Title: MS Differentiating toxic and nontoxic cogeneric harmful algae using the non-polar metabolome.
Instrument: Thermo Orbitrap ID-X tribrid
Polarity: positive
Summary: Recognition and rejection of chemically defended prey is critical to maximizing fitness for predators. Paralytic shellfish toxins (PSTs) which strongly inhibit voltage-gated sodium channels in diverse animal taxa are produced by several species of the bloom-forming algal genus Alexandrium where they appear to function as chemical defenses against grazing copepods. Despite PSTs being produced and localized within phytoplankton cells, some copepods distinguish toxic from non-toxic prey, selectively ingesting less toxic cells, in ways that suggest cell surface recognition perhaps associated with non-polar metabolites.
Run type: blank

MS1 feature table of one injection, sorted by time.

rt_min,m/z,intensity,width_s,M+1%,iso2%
3.73,803.543,9.9e4,26,-,-
3.73,783.575,7.4e4,22,-,-
3.73,936.654,5.0e4,7,92,-
3.74,760.201,1.9e5,6,52,36
3.74,480.396,7.9e4,10,-,-
3.74,434.420,6.7e4,2,25,-
3.74,384.347,6.5e4,32,22,-
3.75,649.618,9.5e4,6,53,-
3.75,441.297,5.7e4,22,-,-
3.76,460.269,1.0e5,187,-,-
3.76,464.373,9.7e4,31,-,-
3.76,435.322,6.3e4,12,-,-
3.76,966.745,5.2e4,3,54,-
3.78,466.535,2.9e5,4,33,8
3.78,302.144,5.0e4,28,-,-
3.79,479.392,4.4e5,31,-,-
3.79,606.530,1.0e5,4,43,-
3.79,239.225,7.1e4,31,-,-
3.79,296.258,5.5e4,30,-,-
3.80,700.234,8.3e4,3,50,-
3.81,679.665,2.6e5,5,45,10
3.81,896.703,2.3e5,4,54,17
3.81,493.545,1.5e5,4,37,-
3.81,473.431,1.1e5,30,-,-
3.84,648.541,2.9e5,4,40,-
3.85,800.604,1.6e5,4,54,16
3.85,440.457,6.9e4,4,-,-
3.85,747.677,6.7e4,3,-,-
3.85,748.680,5.3e4,4,-,-
3.86,437.345,2.5e5,27,-,-
3.86,441.478,2.2e5,4,32,-
3.86,653.496,1.9e5,4,36,-
3.86,922.719,7.9e4,5,62,-
3.86,676.572,7.6e4,4,56,-
3.86,808.679,6.3e4,4,42,-
3.86,432.388,5.1e4,33,-,-
3.86,418.402,1.4e5,4,35,-
3.86,791.833,6.1e4,3,-,-
3.86,792.836,5.1e4,3,-,-
3.87,719.428,1.8e5,5,-,-
3.88,725.510,4.9e5,5,43,10
3.88,754.562,4.7e5,4,56,14
3.88,681.473,4.0e5,3,47,11
3.88,796.609,7.4e4,4,58,-
3.88,767.557,6.2e4,4,-,-
3.89,751.526,1.2e5,4,43,15
3.89,740.546,1.1e5,4,56,-
3.89,494.411,5.8e4,17,-,-
3.89,793.572,5.3e4,4,42,-
3.89,985.273,5.3e4,4,69,30
3.89,809.568,5.2e4,5,-,-
3.90,720.432,7.4e4,4,-,-
3.90,469.329,7.1e4,5,-,-
3.90,424.897,6.7e4,27,-,-
3.90,173.449,5.0e4,7,-,-
3.92,852.677,3.9e5,4,53,12
3.92,567.565,1.6e5,4,41,-
3.93,429.240,8.3e4,23,-,-
3.93,548.517,4.9e4,6,-,-
3.96,766.640,6.9e4,5,-,-
3.96,883.663,5.5e4,2,-,-
3.97,558.509,2.5e5,3,30,-
3.97,572.525,7.5e4,3,-,-
3.98,471.404,2.8e5,4,30,-
3.98,488.431,2.4e5,4,32,-
3.98,422.436,1.1e5,4,-,-
3.98,565.623,9.5e4,3,-,-
3.99,917.826,3.2e5,3,60,-
3.99,878.693,1.7e5,4,46,-
3.99,817.734,1.1e5,6,-,-
3.99,762.781,2.1e5,6,-,-
3.99,895.844,1.5e5,3,-,-
3.99,687.559,1.1e5,4,51,-
3.99,562.504,9.6e4,4,-,-
3.99,922.975,9.5e4,4,-,-
3.99,290.269,8.8e4,35,-,-
3.99,704.602,6.6e4,6,-,-
4.00,1274.325,1.3e5,3,94,-
4.00,673.543,1.3e5,4,40,-
4.00,484.495,8.0e4,4,-,-
4.00,554.598,7.6e4,6,-,-
4.01,173.449,2.3e5,7,-,-
4.01,1262.145,1.4e5,4,87,-
4.01,463.402,1.1e5,4,-,-
4.01,923.979,1.1e5,3,-,-
4.01,542.562,1.0e5,4,-,-
4.01,725.581,9.0e4,7,58,-
4.01,1851.421,6.1e4,5,-,-
4.02,173.448,2.3e5,6,-,-
4.02,703.598,1.6e5,4,-,-
4.02,810.766,1.5e5,4,38,-
4.02,763.785,1.3e5,5,-,-
4.02,1851.442,6.0e4,5,-,-
4.02,784.763,5.3e4,5,-,-
4.03,609.470,2.1e5,4,-,-
4.03,484.520,2.0e5,5,29,-
4.03,818.741,1.2e5,5,-,-
4.03,432.388,5.6e4,25,-,-
4.04,604.515,1.1e5,5,-,-
4.04,178.123,5.1e4,36,-,-
